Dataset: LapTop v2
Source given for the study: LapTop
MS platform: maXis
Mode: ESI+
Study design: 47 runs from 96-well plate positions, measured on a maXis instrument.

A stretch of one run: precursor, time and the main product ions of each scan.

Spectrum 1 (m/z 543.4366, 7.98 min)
57.9922 <113>
127.0734 <226>
145.1051 <126>
161.0977 <108>
163.1156 <141>
217.0436 <161>
222.1593 <133>
249.1176 <143>
261.1458 <999>
261.1840 <123>
262.1512 <257>
289.1333 <111>
291.1596 <121>
311.2182 <116>
327.2552 <111>
337.2301 <118>
383.3388 <325>
384.3478 <111>
432.2646 <136>
467.2937 <133>
477.3628 <184>
541.4051 <209>

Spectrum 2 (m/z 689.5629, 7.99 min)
147.1176 <251>
209.0766 <308>
221.0760 <195>
333.1604 <264>
347.1961 <286>
361.2359 <327>
371.2458 <258>
375.2226 <220>
391.2442 <245>
415.2159 <195>
416.1978 <189>
416.2830 <201>
433.2190 <367>
435.2302 <242>
480.3598 <189>
672.2017 <201>
685.4806 <251>
686.4305 <226>
686.4901 <198>
687.4492 <459>
687.4927 <999>
687.5548 <430>

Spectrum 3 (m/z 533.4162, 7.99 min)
123.0419 <441>
133.0971 <378>
142.9403 <354>
185.9001 <394>
249.1129 <456>
251.1276 <732>
265.1424 <425>
270.0315 <346>
277.1295 <378>
279.1542 <378>
315.9513 <354>
333.8319 <330>
393.3514 <346>
397.4127 <386>
408.0874 <409>
452.1224 <338>
464.3224 <362>
476.3758 <417>
500.9379 <441>
508.5641 <346>
530.4242 <480>
531.3653 <999>

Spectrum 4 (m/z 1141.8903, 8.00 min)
109.1030 <366>
265.9630 <581>
333.1819 <353>
451.2391 <333>
453.3367 <333>
533.3815 <660>
589.4094 <568>
603.4732 <366>
607.4317 <385>
625.8901 <392>
629.4446 <398>
631.4337 <535>
633.4411 <999>
634.4379 <588>
641.2967 <372>
914.5840 <326>
999.4774 <333>
1020.4903 <372>
1067.7482 <326>
1138.7610 <385>
1139.8136 <601>
1140.0060 <333>

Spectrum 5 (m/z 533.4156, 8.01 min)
92.0756 <242>
95.9142 <223>
152.0808 <307>
161.0928 <228>
169.1080 <218>
173.1031 <237>
213.1185 <270>
219.0972 <279>
219.2791 <242>
223.1269 <214>
249.1082 <451>
251.1622 <242>
275.1170 <218>
277.1375 <270>
279.1582 <674>
353.7141 <251>
401.2869 <228>
469.3657 <242>
503.1212 <260>
513.4911 <251>
531.0231 <218>
531.3701 <999>

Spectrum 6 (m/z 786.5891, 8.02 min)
159.1201 <433>
219.1272 <433>
365.1371 <466>
469.3146 <453>
485.2831 <533>
503.2880 <433>
523.3707 <493>
534.3835 <519>
579.4196 <513>
650.4492 <500>
699.4221 <446>
741.4453 <500>
741.4959 <500>
756.1078 <466>
764.5032 <519>
765.1502 <999>
765.4764 <553>
783.5312 <919>
783.8419 <473>
784.1207 <466>
784.1746 <979>
784.5070 <626>

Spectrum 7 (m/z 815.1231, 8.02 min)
334.1700 <176>
533.3856 <176>
659.4518 <139>
769.7758 <156>
774.7327 <145>
786.5493 <241>
787.0302 <176>
795.8525 <184>
796.1883 <148>
797.5233 <135>
811.5066 <137>
811.5470 <363>
811.6036 <222>
812.5156 <145>
812.5591 <256>
812.8563 <222>
813.1019 <154>
813.1936 <352>
813.2594 <180>
813.4526 <195>
813.5254 <999>
813.5657 <775>

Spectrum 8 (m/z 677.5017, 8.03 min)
204.1914 <236>
247.1195 <232>
261.1552 <265>
353.2108 <294>
365.1310 <420>
375.2513 <249>
401.2388 <236>
417.2303 <294>
418.2256 <575>
489.3528 <342>
490.3640 <326>
505.3365 <371>
534.3854 <253>
560.3979 <273>
623.4250 <285>
659.4284 <363>
671.4709 <241>
673.4492 <294>
673.4973 <342>
674.4644 <400>
675.4854 <999>
675.9421 <477>

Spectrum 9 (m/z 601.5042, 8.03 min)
233.1339 <120>
249.1171 <122>
330.0059 <110>
345.2079 <346>
347.1715 <112>
364.4112 <109>
389.3426 <105>
429.2884 <107>
444.4215 <110>
533.3734 <219>
534.3828 <196>
543.4070 <105>
576.7990 <103>
598.4203 <202>
599.2401 <103>
599.3737 <107>
599.4442 <999>
599.6831 <109>

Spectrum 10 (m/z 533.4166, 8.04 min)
93.0688 <396>
95.0940 <390>
150.1275 <280>
191.1367 <292>
196.2510 <347>
249.1120 <780>
261.7500 <378>
271.9824 <286>
275.1382 <292>
277.1395 <311>
281.0926 <341>
383.1961 <335>
398.7253 <365>
401.2786 <286>
408.1474 <298>
449.2788 <944>
458.3250 <335>
483.2403 <341>
501.7925 <311>
512.5403 <280>
522.9199 <329>
531.3607 <999>

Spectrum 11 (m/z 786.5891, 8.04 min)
229.1642 <397>
277.1292 <423>
391.9405 <390>
429.2931 <655>
455.2607 <390>
485.2896 <456>
722.9775 <404>
737.4755 <390>
752.4828 <437>
764.8328 <523>
766.5317 <423>
773.9075 <463>
774.2377 <450>
782.1920 <390>
782.5275 <437>
782.5839 <483>
783.4493 <410>
783.5214 <999>
783.8367 <992>
784.1861 <966>
784.5125 <688>
784.5688 <887>

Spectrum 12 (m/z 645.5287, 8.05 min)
123.0837 <213>
137.1328 <198>
199.1505 <201>
233.1111 <224>
299.1505 <198>
307.1872 <224>
316.1632 <198>
317.1759 <258>
347.1804 <258>
347.2157 <650>
348.2339 <254>
363.2185 <258>
382.0280 <198>
391.2390 <239>
461.3954 <220>
476.3668 <220>
524.3715 <281>
561.3676 <201>
625.4390 <243>
642.5105 <315>
643.4573 <999>
643.8116 <247>
